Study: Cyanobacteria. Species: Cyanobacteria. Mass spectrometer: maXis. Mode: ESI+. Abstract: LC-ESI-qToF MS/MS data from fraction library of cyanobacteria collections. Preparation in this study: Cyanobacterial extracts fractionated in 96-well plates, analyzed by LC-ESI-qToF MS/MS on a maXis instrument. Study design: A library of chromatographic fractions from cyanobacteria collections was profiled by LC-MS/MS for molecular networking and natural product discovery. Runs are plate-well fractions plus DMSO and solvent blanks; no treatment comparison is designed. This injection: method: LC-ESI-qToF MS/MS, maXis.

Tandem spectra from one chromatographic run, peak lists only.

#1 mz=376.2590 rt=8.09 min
Very strong (above 70% of base peak): 331.226 374.201. Strong (30-70%): 48.898 101.012 109.066 109.101 121.102 131.000 162.053 198.129 262.180 266.250 277.174 283.264 311.194 339.216 355.329 357.233 359.241 367.214 374.246 374.408.

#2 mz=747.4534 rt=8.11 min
Very strong (above 70% of base peak): 709.379. Strong (30-70%): 147.117 158.971 171.138 206.130 226.951 244.101 324.915 333.121 388.836 391.285 405.173 449.272 481.235 499.378 525.252 681.501 710.386 711.368 745.452. Medium (10-30%): 215.104 417.261.

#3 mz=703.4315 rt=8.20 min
Very strong (above 70% of base peak): 182.117 226.950 430.920 661.190. Strong (30-70%): 171.029 173.102 191.074 257.123 292.956 326.174 337.180 339.233 351.173 423.324 435.249 473.279 498.894 506.036 551.289 657.418 668.384 701.399.

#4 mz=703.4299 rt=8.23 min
Very strong (above 70% of base peak): 313.177 701.441. Strong (30-70%): 109.066 109.099 123.116 147.080 158.967 191.000 274.196 301.171 389.185 463.274 475.711 498.891 565.681 566.885 603.836 648.918 682.061 694.380 700.421 701.369.

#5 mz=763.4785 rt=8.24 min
Very strong (above 70% of base peak): 149.090 179.110 226.948 229.151 243.137 265.114 277.144 291.085 327.190 330.152 357.196 376.846 399.198 423.226 429.270 439.207 506.300 523.365 575.235 594.260 608.771 625.368.

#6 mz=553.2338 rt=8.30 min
Very strong (above 70% of base peak): 175.145 389.684 418.887 453.707 528.043 539.501 551.365. Strong (30-70%): 105.075 150.071 171.112 220.929 256.858 257.154 279.013 284.166 285.109 288.922 317.120 321.198 464.796 477.240 489.307.

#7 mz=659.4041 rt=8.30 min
Very strong (above 70% of base peak): 209.130 226.953 657.371 657.434. Strong (30-70%): 154.079 163.070 165.056 189.063 195.037 195.101 234.164 239.139 243.123 253.047 276.862 287.251 305.191 328.848 489.227 587.424 620.232 643.409.

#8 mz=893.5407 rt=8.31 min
Very strong (above 70% of base peak): 167.142 219.137 232.902 244.139 255.097 267.134 361.202 362.069 420.756 425.177 438.082 508.856 686.885 804.084 849.577 889.652. Strong (30-70%): 226.957 274.147 399.767 535.326 558.852 653.352.

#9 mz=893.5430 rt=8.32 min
Very strong (above 70% of base peak): 297.182 891.475. Strong (30-70%): 186.162 217.076 239.124 251.726 288.916 312.167 333.175 355.232 363.870 369.246 373.173 373.200 430.909 473.279 627.395 643.768 648.990 655.384 683.858 805.914.

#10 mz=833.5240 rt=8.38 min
Very strong (above 70% of base peak): 137.096 271.202 293.136 310.292 437.990 496.283 745.857. Strong (30-70%): 111.077 121.104 151.079 318.170 319.111 335.209 338.178 371.257 373.173 452.880 539.316 560.887 719.648 754.705 784.893.

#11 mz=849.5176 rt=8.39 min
Very strong (above 70% of base peak): 226.951 847.503. Strong (30-70%): 185.099 186.159 193.154 205.126 230.992 305.139 324.126 379.292 401.262 430.912 479.848 519.271 583.306 628.278 672.878 787.242 807.981 837.922 844.572 845.616.

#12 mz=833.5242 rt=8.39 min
Very strong (above 70% of base peak): 209.150 822.062. Strong (30-70%): 123.083 224.931 286.192 343.163 359.271 379.237 397.978 401.269 485.190 541.551 553.271 557.366 585.346 595.094 600.374 627.305 638.229 664.181 747.407 795.495.

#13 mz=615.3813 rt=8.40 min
Very strong (above 70% of base peak): 201.092 205.083 247.130 253.121 278.109 304.121 317.237 318.671 337.139 345.112 350.904 387.205 409.205 431.231 570.305 584.364 612.351. Strong (30-70%): 205.126 343.233 362.084 416.988 538.244.

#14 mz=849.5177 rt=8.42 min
Very strong (above 70% of base peak): 113.148 163.121 165.128 182.127 271.169 276.121 329.206 345.186 414.322 485.672 495.335 673.427. Strong (30-70%): 149.131 259.098 336.205 341.267 355.130 419.153 427.268 441.270 461.207 653.454.

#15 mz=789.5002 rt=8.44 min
Very strong (above 70% of base peak): 226.954. Strong (30-70%): 165.128 185.086 190.140 227.275 279.262 379.319 383.104 397.200 401.281 431.247 466.523 469.316 471.323 553.814 671.877 685.388 700.714 722.791 786.425 787.158 787.451.

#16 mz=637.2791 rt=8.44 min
Very strong (above 70% of base peak): 337.023 393.087. Strong (30-70%): 147.117 338.026 525.184 526.192 581.241 582.246. Medium (10-30%): 179.113 183.120 187.149 227.956 239.047 295.109 355.048 362.917 384.199 394.082 421.279 426.828 512.859 617.410.

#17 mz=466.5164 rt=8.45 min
Very strong (above 70% of base peak): 124.119 159.074 165.124 233.158 240.267 242.285 243.129 243.299 246.146 281.174 288.926 342.135 369.250 445.221. Strong (30-70%): 152.015 165.054 180.982 219.163 240.190 315.662 367.222 400.221.

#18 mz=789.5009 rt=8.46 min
Very strong (above 70% of base peak): 140.076 292.901 427.247 470.200 659.279 719.365 787.590. Strong (30-70%): 226.948 255.098 272.176 370.153 373.169 401.232 457.198 506.264 507.270 520.273 520.323 587.317 698.039 745.694 787.381.

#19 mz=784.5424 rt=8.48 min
Very strong (above 70% of base peak): 185.153. Strong (30-70%): 309.299 782.492. Medium (10-30%): 124.965 186.154 220.934 221.192 238.051 244.926 299.199 302.139 335.096 361.258 368.222 369.858 421.458 489.320 597.320 636.501 767.565 781.389 781.507.

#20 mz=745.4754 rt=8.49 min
Very strong (above 70% of base peak): 709.368. Strong (30-70%): 166.140 184.069 259.134 272.127 310.291 375.098 395.224 469.278 474.895 489.342 493.441 517.318 535.339 573.289 607.274 632.784 657.183 677.362 741.434 742.394 742.481.

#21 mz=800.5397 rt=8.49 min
Very strong (above 70% of base peak): 185.154. Medium (10-30%): 45.912 165.066 189.049 207.046 239.176 242.081 265.121 278.112 353.201 371.153 395.129 401.181 461.297 532.318 582.278 643.308 647.363 661.778 697.740 790.854 799.030.

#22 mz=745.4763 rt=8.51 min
Very strong (above 70% of base peak): 161.016 177.161 251.145 258.073 259.131 298.731 397.225 407.195 457.194 709.383 731.448 742.948. Strong (30-70%): 123.119 180.127 230.131 271.026 297.141 298.184 392.179 393.201 615.202 657.674.

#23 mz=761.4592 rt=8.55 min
Very strong (above 70% of base peak): 226.953 238.156 288.916 394.690. Strong (30-70%): 124.050 135.078 141.166 158.959 169.051 176.079 205.129 247.168 287.238 383.174 395.225 428.203 447.067 457.701 486.854 505.325 519.317 566.311.

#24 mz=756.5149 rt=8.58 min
Very strong (above 70% of base peak): 185.155. Medium (10-30%): 115.055 150.862 165.130 186.158 195.095 196.125 227.097 275.212 285.156 293.102 362.940 433.211 486.857 537.265 603.190 670.778 683.778 695.748 712.390 753.442 754.450.

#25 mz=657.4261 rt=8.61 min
Very strong (above 70% of base peak): 145.076 215.148 221.116 241.079 273.053 311.278 341.215 356.917 411.039 485.330 525.370 582.710 602.296 642.414 653.977 655.388. Strong (30-70%): 222.146 319.186 327.186 337.187 458.279 490.204.

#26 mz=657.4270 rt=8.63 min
Very strong (above 70% of base peak): 173.065 178.166 195.103 206.168 221.115 221.195 231.144 242.931 253.101 257.167 287.055 295.075 314.856 455.897 580.191 607.814 653.952 654.418 655.357. Strong (30-70%): 147.123 315.193 467.279.

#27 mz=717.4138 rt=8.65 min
Very strong (above 70% of base peak): 175.040 226.959 228.109 498.418 589.790. Strong (30-70%): 137.056 149.022 175.103 177.052 195.112 214.104 229.166 237.186 261.153 264.204 327.190 365.245 449.173 451.175 492.287 713.543 715.591.

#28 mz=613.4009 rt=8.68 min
Very strong (above 70% of base peak): 125.134 135.078 135.113 138.102 145.104 165.028 165.130 177.123 190.101 213.161 226.959 268.185 275.235 302.180 307.200 322.140 359.218 371.180 379.291 414.257 428.346 474.916.

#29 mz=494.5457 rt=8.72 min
Very strong (above 70% of base peak): 242.281 287.969. Strong (30-70%): 133.094 158.969 166.093 175.150 195.073 205.140 221.121 237.112 283.173 284.216 290.182 307.047 321.148 325.213 365.199 382.153 408.754 447.336 450.089 482.755.

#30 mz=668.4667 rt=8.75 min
Very strong (above 70% of base peak): 185.153. Medium (10-30%): 109.102 136.163 157.092 166.995 186.160 195.114 226.949 231.098 272.206 288.926 317.226 327.193 332.943 377.236 399.258 412.695 443.249 483.272 525.772 580.291 631.039.
